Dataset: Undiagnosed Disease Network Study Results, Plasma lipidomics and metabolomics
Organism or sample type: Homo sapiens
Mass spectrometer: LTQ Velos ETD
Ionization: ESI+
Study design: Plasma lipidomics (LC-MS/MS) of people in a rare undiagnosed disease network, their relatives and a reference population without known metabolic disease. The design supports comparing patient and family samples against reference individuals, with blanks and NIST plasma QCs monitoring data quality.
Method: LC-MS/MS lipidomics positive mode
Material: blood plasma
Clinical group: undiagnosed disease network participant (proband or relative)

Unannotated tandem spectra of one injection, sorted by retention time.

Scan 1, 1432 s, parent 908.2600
147.066   34, 149.045   56, 207.032   27, 221.084   100, 222.085   23, 223.080   21, 225.043   43, 239.095   22, 266.999   24, 281.051   70, 282.051   22, 283.048   19, 285.009   23, 299.061   29, 341.017   97, 342.018   42, 343.015   49, 355.069   96, 356.070   46, 357.067   55, 359.028   42, 360.029   20, 361.026   22, 400.984   16, 415.036   16, 429.088   24, 430.089   15, 431.087   21

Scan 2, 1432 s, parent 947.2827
519.415   43, 579.083   24, 586.097   23, 605.483   21, 784.783   59, 791.906   82, 822.504   41, 844.858   64, 852.449   40, 862.597   100, 867.432   31, 887.063   29, 888.737   68, 889.668   80, 901.570   76, 906.434   29, 910.569   36, 912.112   40, 928.765   51, 929.624   51, 930.867   28

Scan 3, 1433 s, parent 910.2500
147.065   35, 149.045   64, 207.032   31, 221.084   100, 222.085   40, 223.081   48, 225.042   41, 266.999   25, 281.051   57, 282.051   34, 283.048   45, 285.010   23, 287.007   21, 299.061   23, 301.058   21, 341.017   68, 342.018   52, 343.015   93, 344.015   31, 355.069   68, 356.070   65, 357.067   91, 358.068   37, 359.033   31, 360.028   25, 361.026   41, 402.982   21, 431.087   32

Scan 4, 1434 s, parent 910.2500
221.179   4, 266.978   9, 268.022   4, 269.033   5, 281.113   9, 282.068   6, 282.979   9, 283.935   4, 285.083   5, 327.068   3, 341.073   18, 342.014   16, 342.999   34, 344.073   9, 344.982   7, 355.048   40, 356.041   31, 357.034   51, 358.035   21, 359.032   14, 429.028   46, 430.034   51, 431.026   100, 432.032   49, 433.045   35, 505.133   5, 506.141   4, 892.957   9

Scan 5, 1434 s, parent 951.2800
354.372   21, 356.255   59, 635.788   71, 729.892   15, 767.388   34, 835.731   17, 838.643   26, 847.360   13, 848.731   7, 849.712   25, 854.521   11, 855.400   8, 863.715   17, 865.496   15, 866.653   100, 868.723   9, 891.696   12, 892.482   42, 899.389   32, 912.416   24, 913.516   43, 935.251   8, 936.767   27

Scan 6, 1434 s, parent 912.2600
147.066   33, 149.045   51, 151.041   31, 221.084   67, 222.085   41, 223.081   59, 227.039   24, 268.997   27, 281.050   41, 282.051   30, 283.048   44, 284.048   27, 341.018   34, 342.017   31, 343.015   92, 344.016   48, 345.013   44, 355.069   41, 356.070   43, 357.067   100, 358.068   56, 359.064   54, 360.029   22, 361.026   45, 362.024   28, 363.023   23, 431.089   25, 433.083   25

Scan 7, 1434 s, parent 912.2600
268.945   12, 280.983   9, 282.032   7, 283.011   15, 283.993   7, 285.056   7, 340.985   12, 341.962   14, 342.965   31, 343.973   21, 344.984   17, 354.999   22, 356.028   27, 357.031   61, 358.019   37, 359.002   35, 360.026   11, 361.068   7, 429.018   24, 430.041   42, 431.026   100, 432.016   91, 433.021   89, 433.998   35, 434.992   17, 507.067   9, 894.158   9, 895.174   10

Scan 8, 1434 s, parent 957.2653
252.268   13, 264.268   100, 265.271   12, 282.279   12, 368.387   3, 614.632   3, 616.639   5, 632.634   4

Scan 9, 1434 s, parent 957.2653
264.148   96, 265.127   15, 282.237   5, 368.285   5, 602.568   7, 603.567   3, 614.494   95, 615.511   33, 616.576   20, 617.665   11, 632.488   100, 633.622   46, 794.650   10, 795.695   3, 837.592   14, 838.572   9, 839.534   4, 896.550   4, 897.392   3, 898.680   2, 904.792   2, 910.619   4, 921.403   2, 938.833   3

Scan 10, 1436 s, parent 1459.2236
356.074   8, 594.956   13, 744.855   5, 892.447   8, 939.086   12, 950.910   33, 969.509   12, 1073.136   7, 1147.095   10, 1148.018   7, 1161.183   17, 1177.079   11, 1234.867   50, 1247.983   12, 1249.002   39, 1263.113   29, 1323.000   82, 1335.814   11, 1336.946   55, 1357.817   6, 1372.057   11, 1373.153   12, 1399.661   10, 1411.100   100, 1423.847   16, 1427.070   44, 1442.973   18, 1445.069   9

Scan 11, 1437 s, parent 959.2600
264.223   23, 265.264   48, 266.261   11, 614.799   50, 615.582   29, 616.564   56, 618.720   11, 633.424   42, 634.535   100, 796.951   9, 838.526   16, 844.628   17, 876.514   11, 882.408   10, 898.862   9, 899.654   53, 900.615   12, 901.543   15, 906.613   15, 913.195   9, 914.675   19, 918.696   17, 923.617   35, 940.285   13, 940.905   35, 941.725   35, 944.460   10, 952.405   15

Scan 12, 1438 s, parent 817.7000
183.989   100, 185.017   26, 186.013   9, 798.725   2, 799.634   18

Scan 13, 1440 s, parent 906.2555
147.065   21, 149.045   37, 167.056   3, 184.073   18, 207.032   20, 209.010   3, 221.084   73, 225.043   27, 239.095   15, 266.999   18, 281.051   58, 285.009   21, 295.104   4, 299.061   26, 324.984   4, 326.964   6, 341.017   91, 344.977   5, 355.069   100, 359.028   43, 400.984   19, 415.036   20, 418.994   5, 429.088   32, 475.005   5, 489.050   4

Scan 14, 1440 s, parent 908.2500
147.065   36, 149.045   53, 207.032   23, 221.084   100, 222.084   25, 223.080   16, 225.042   35, 239.094   20, 266.997   25, 281.051   69, 282.052   24, 283.048   21, 285.009   21, 299.061   30, 341.017   91, 342.017   40, 343.014   48, 355.069   84, 356.069   45, 357.067   50, 359.027   41, 361.025   19, 400.984   16, 401.985   12, 415.036   15, 429.088   24, 430.088   14, 431.084   20

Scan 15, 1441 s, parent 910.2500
147.065   46, 149.045   72, 151.041   21, 207.033   24, 221.084   100, 222.084   47, 223.080   44, 225.043   35, 267.000   24, 281.050   66, 282.051   35, 283.047   35, 299.061   30, 300.062   22, 301.061   23, 341.017   70, 342.018   68, 343.015   99, 344.014   33, 355.069   77, 356.072   46, 357.068   91, 358.067   35, 359.030   29, 361.025   48, 402.983   28, 417.037   20, 431.088   29

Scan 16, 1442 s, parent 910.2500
221.126   5, 267.023   7, 268.064   6, 268.945   7, 280.992   8, 282.124   11, 283.000   11, 284.135   5, 285.053   4, 341.138   17, 342.015   13, 342.967   31, 344.068   9, 344.980   5, 354.990   32, 356.113   29, 357.052   62, 358.075   19, 359.115   13, 429.055   36, 430.076   60, 431.071   100, 432.057   43, 433.031   36, 505.242   4, 507.145   4, 655.163   6, 893.241   6

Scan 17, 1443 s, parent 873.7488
184.054   54, 489.256   21, 507.601   20, 562.414   27, 575.540   16, 599.388   92, 600.608   23, 602.592   31, 635.465   35, 688.710   21, 689.684   42, 690.613   23, 778.725   19, 800.615   40, 802.069   16, 814.632   100, 815.533   50, 827.569   32, 831.451   22, 837.635   92, 838.659   21, 842.862   33, 845.088   22, 854.750   14, 855.666   82, 856.668   41, 857.552   48, 859.774   24

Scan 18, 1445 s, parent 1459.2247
460.973   6, 744.889   20, 924.712   6, 936.951   6, 965.070   7, 997.948   5, 1086.835   6, 1146.935   26, 1159.802   7, 1160.771   35, 1175.024   10, 1233.203   5, 1234.941   74, 1248.329   25, 1249.036   40, 1250.309   7, 1261.330   7, 1322.161   13, 1323.013   94, 1336.869   65, 1339.061   6, 1352.752   15, 1410.909   100, 1424.889   64, 1425.618   8, 1426.936   33, 1442.795   17, 1446.013   5

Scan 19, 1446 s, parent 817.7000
184.027   100, 185.021   30, 186.032   9, 799.610   22

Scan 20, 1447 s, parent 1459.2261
816.659   2, 1024.832   3, 1025.871   3, 1071.959   2, 1145.855   7, 1159.959   7, 1173.918   11, 1232.932   7, 1233.845   31, 1246.912   9, 1247.839   41, 1261.146   3, 1261.837   10, 1321.150   8, 1321.960   64, 1334.999   18, 1335.926   100, 1336.723   2, 1337.815   2, 1351.721   25, 1352.572   3, 1409.064   3, 1409.906   48, 1423.345   11, 1424.011   31, 1425.951   19, 1441.996   7

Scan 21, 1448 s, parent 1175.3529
109.108   5, 162.940   5, 163.057   5, 223.064   8, 228.091   5, 237.079   100, 238.079   17, 239.075   13, 274.844   4, 319.316   5, 368.084   5, 376.332   4, 492.134   4, 627.991   5, 658.296   7, 687.088   4, 713.740   5, 714.165   5, 904.649   4, 1028.515   4, 1036.619   4, 1148.782   6

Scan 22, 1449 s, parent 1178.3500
93.006   6, 195.924   7, 237.079   100, 238.080   29, 239.075   31, 324.665   5, 485.279   6, 616.219   6, 631.955   6, 644.780   5, 658.298   6, 706.951   6, 728.432   6, 768.459   6, 769.535   5, 793.551   5, 800.286   6, 889.807   7, 961.458   7, 980.438   6

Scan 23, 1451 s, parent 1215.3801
463.502   45, 516.245   55, 563.564   14, 933.698   20, 979.513   11, 1096.848   20, 1127.219   54, 1130.300   31, 1163.410   34, 1164.775   15, 1166.898   100, 1177.392   31, 1179.014   18, 1197.021   38, 1200.570   35

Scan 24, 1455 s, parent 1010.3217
207.095   5, 237.062   100, 238.045   31, 267.084   6, 281.068   5, 311.077   14, 312.182   5, 341.035   5, 341.991   2, 355.054   9, 356.143   4, 371.163   8, 372.171   5, 385.169   3, 429.106   3, 430.066   4, 445.219   3, 446.144   3, 459.122   3, 460.182   4, 520.075   3, 534.221   3, 607.188   3, 608.246   7, 682.147   3, 830.175   3, 904.351   2, 979.240   3

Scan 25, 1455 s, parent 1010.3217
206.988   3, 236.967   100, 266.991   2, 280.965   6, 310.989   14, 340.915   4, 354.938   11, 371.032   8, 385.005   5, 429.073   8, 444.987   8, 459.064   6, 503.052   2, 519.110   2, 533.112   5, 607.151   5, 681.142   6, 755.040   3, 829.141   2, 978.250   3

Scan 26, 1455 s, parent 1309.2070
1100.420   4, 1101.067   7, 1114.998   7, 1187.270   2, 1188.381   9, 1189.020   32, 1276.966   100, 1293.232   10

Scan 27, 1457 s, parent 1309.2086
1025.974   3, 1099.061   3, 1099.922   11, 1112.839   2, 1113.870   6, 1187.025   8, 1187.944   40, 1275.891   100, 1276.674   5, 1291.905   22

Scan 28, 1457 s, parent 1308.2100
1010.979   2, 1024.797   5, 1098.902   17, 1113.014   10, 1186.924   52, 1200.891   3, 1274.908   100, 1275.592   5, 1290.972   21

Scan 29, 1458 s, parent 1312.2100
1029.055   2, 1101.199   4, 1101.943   5, 1103.071   12, 1117.196   8, 1189.080   6, 1190.344   14, 1191.058   49, 1205.110   6, 1278.580   37, 1279.223   100, 1294.961   25

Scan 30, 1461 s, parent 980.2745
147.065   31, 149.045   49, 167.055   3, 207.032   24, 209.011   2, 221.084   82, 225.042   33, 239.095   16, 266.998   18, 281.051   100, 285.009   17, 295.103   4, 299.061   43, 324.986   4, 326.965   13, 341.017   91, 344.975   10, 355.069   74, 359.028   42, 400.984   16, 415.036   38, 418.995   3, 429.088   20, 460.951   2, 475.003   6, 503.107   2

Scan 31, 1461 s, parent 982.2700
147.065   39, 149.045   67, 207.032   26, 221.084   94, 222.084   19, 223.080   16, 225.043   40, 239.095   19, 266.999   21, 281.051   100, 282.051   35, 283.048   28, 285.009   18, 299.061   47, 300.062   13, 341.017   84, 342.018   35, 343.015   34, 355.069   60, 356.070   29, 357.068   28, 359.028   32, 360.028   14, 361.026   15, 415.036   29, 416.037   15, 417.034   17, 429.088   15

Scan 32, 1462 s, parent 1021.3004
389.999   33, 402.284   32, 413.281   31, 416.246   31, 576.052   30, 613.702   26, 671.675   27, 718.537   34, 721.415   24, 759.993   25, 806.578   35, 823.539   49, 839.913   85, 851.744   55, 856.780   36, 878.620   30, 903.500   53, 931.756   30, 939.522   23, 960.636   100, 961.873   45, 962.987   63, 963.734   91, 970.524   21, 978.695   23, 982.439   33, 1003.874   23, 1005.440   26

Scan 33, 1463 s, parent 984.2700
147.065   56, 149.045   95, 151.041   21, 207.032   26, 221.084   100, 222.085   36, 223.080   42, 225.043   45, 226.043   21, 239.095   20, 281.051   91, 282.051   55, 283.048   62, 299.062   38, 300.060   26, 301.059   26, 341.017   65, 342.018   49, 343.015   80, 344.016   22, 355.069   50, 356.069   44, 357.067   67, 358.067   26, 359.030   30, 361.026   43, 417.034   39, 431.085   23

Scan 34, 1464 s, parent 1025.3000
431.043   52, 681.680   32, 773.524   39, 824.476   68, 851.702   35, 909.710   100, 936.967   28, 979.724   71, 997.984   16, 1007.154   20, 1011.312   37

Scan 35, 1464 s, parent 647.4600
329.179   2, 347.159   8, 385.195   12, 441.243   100, 535.298   2, 591.359   30

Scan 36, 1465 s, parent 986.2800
280.976   56, 281.981   50, 282.994   100, 283.984   41, 284.964   38, 340.984   17, 342.059   22, 343.015   45, 343.920   28, 345.006   21, 354.992   22, 356.012   26, 356.995   68, 357.994   33, 359.031   29, 429.025   27, 430.047   36, 431.007   98, 431.991   81, 433.000   81, 434.008   30, 504.076   28, 505.039   66, 506.001   58, 507.007   77, 508.012   31, 509.091   17, 969.047   17

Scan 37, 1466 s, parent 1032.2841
359.139   17, 441.158   72, 446.379   42, 543.476   19, 589.129   25, 687.778   29, 730.748   39, 748.590   18, 751.543   100, 776.224   18, 837.659   25, 852.164   18, 874.903   38, 903.743   22, 919.839   10, 924.997   17, 942.665   64, 957.723   49, 973.639   16, 974.504   16, 983.828   12, 995.739   35, 997.582   14, 999.899   60, 1001.060   10, 1003.348   34, 1004.469   15, 1015.913   61

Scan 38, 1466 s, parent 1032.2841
402.162   89, 406.305   33, 599.627   24, 610.523   14, 722.526   47, 728.757   14, 750.476   100, 752.431   38, 757.593   18, 771.508   31, 808.007   15, 853.063   33, 861.910   49, 886.515   32, 889.785   19, 899.425   19, 928.652   28, 934.217   39, 941.800   29, 944.833   14, 949.510   25, 973.587   36, 974.634   38, 983.878   12, 986.295   23, 990.567   27, 991.685   24, 1014.628   63

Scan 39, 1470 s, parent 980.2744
147.065   29, 149.044   50, 167.056   4, 207.032   23, 209.010   3, 221.084   79, 225.042   35, 239.094   17, 266.998   18, 281.050   100, 285.009   16, 295.102   4, 299.061   36, 324.986   4, 326.965   15, 341.017   84, 344.975   8, 355.069   76, 359.028   40, 400.983   18, 415.036   41, 429.088   20, 460.951   2, 475.004   7, 489.052   2

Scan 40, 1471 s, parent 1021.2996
637.270   81, 672.597   23, 878.784   44, 885.534   61, 903.641   49, 936.699   35, 961.540   100, 962.547   61, 963.534   24, 985.744   12

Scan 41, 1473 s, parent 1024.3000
237.113   12, 283.163   27, 363.262   32, 803.050   23, 830.569   16, 878.889   25, 899.447   11, 906.794   45, 928.935   18, 939.617   30, 965.782   43, 966.597   34, 986.657   14, 988.884   25, 1006.632   100, 1013.783   21

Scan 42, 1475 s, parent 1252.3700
143.119   4, 181.906   3, 223.064   7, 237.079   100, 238.079   31, 239.076   31, 240.076   5, 275.295   3, 286.347   4, 299.854   4, 455.169   4, 456.815   4, 541.877   3, 569.697   4, 643.207   4, 773.148   5, 778.576   4, 908.573   3, 979.325   4

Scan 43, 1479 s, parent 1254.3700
169.023   17, 173.125   15, 229.748   15, 237.078   100, 238.079   57, 239.076   43, 475.336   21, 553.128   17, 559.146   19, 702.221   17, 986.126   17, 1191.783   18

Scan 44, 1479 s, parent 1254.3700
981.198   2, 1132.996   3, 1203.445   3, 1205.100   100, 1220.349   3, 1221.137   7

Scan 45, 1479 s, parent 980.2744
147.065   29, 149.045   56, 167.055   3, 207.032   25, 209.012   2, 221.084   85, 225.043   31, 239.094   18, 266.998   19, 281.051   100, 285.009   22, 295.103   5, 299.061   42, 326.965   13, 341.017   93, 344.976   8, 355.069   72, 359.027   36, 400.984   15, 415.036   37, 418.996   2, 429.089   17, 475.005   6, 503.104   2, 680.638   2, 780.695   2, 957.705   2

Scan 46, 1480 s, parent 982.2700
147.066   37, 149.044   55, 150.044   8, 207.032   19, 221.084   84, 222.085   18, 225.042   31, 239.095   13, 266.999   10, 281.051   100, 282.051   24, 283.046   17, 285.009   12, 299.060   39, 300.061   10, 341.017   68, 342.018   29, 343.015   29, 355.068   47, 356.067   18, 357.067   23, 359.027   22, 360.030   10, 361.027   16, 415.034   21, 417.032   11, 429.084   11, 684.330   8

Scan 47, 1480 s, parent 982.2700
221.067   16, 266.250   8, 266.986   16, 268.083   10, 281.122   98, 282.087   38, 283.096   31, 299.167   22, 327.011   13, 341.064   38, 342.118   19, 343.076   23, 355.152   72, 356.130   21, 357.142   29, 369.273   8, 415.155   10, 416.163   10, 429.048   100, 430.097   54, 431.108   67, 503.094   65, 504.072   39, 505.057   51, 922.655   10, 949.259   22, 963.981   13, 965.112   24

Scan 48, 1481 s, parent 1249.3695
979.308   2, 980.215   4, 1129.520   3, 1130.203   2, 1144.129   3, 1200.149   3, 1201.597   33, 1202.251   100, 1218.030   13, 1234.177   4

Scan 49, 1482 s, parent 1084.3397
237.017   100, 238.043   29, 267.007   6, 281.035   7, 282.122   3, 311.058   17, 312.053   7, 341.025   5, 342.012   3, 355.026   8, 356.016   4, 371.035   13, 372.060   10, 385.091   6, 429.028   6, 430.021   3, 445.057   7, 446.165   4, 459.146   6, 460.171   4, 533.093   4, 534.124   5, 607.054   3, 608.179   10, 682.138   4, 755.132   3, 756.175   6, 904.294   3

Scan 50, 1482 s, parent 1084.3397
237.022   100, 267.019   4, 280.995   8, 295.086   3, 311.060   16, 340.995   4, 355.061   12, 369.026   4, 371.061   10, 385.042   7, 429.044   7, 445.130   8, 459.137   8, 503.043   3, 519.206   2, 533.144   5, 607.183   5, 681.081   7, 755.206   3, 829.208   5, 903.222   4, 977.373   3, 1052.261   3

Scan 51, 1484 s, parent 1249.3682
977.424   2, 978.358   2, 979.247   5, 1055.139   4, 1129.025   10, 1143.185   3, 1199.759   4, 1201.153   100, 1201.796   2, 1217.075   23, 1233.178   7
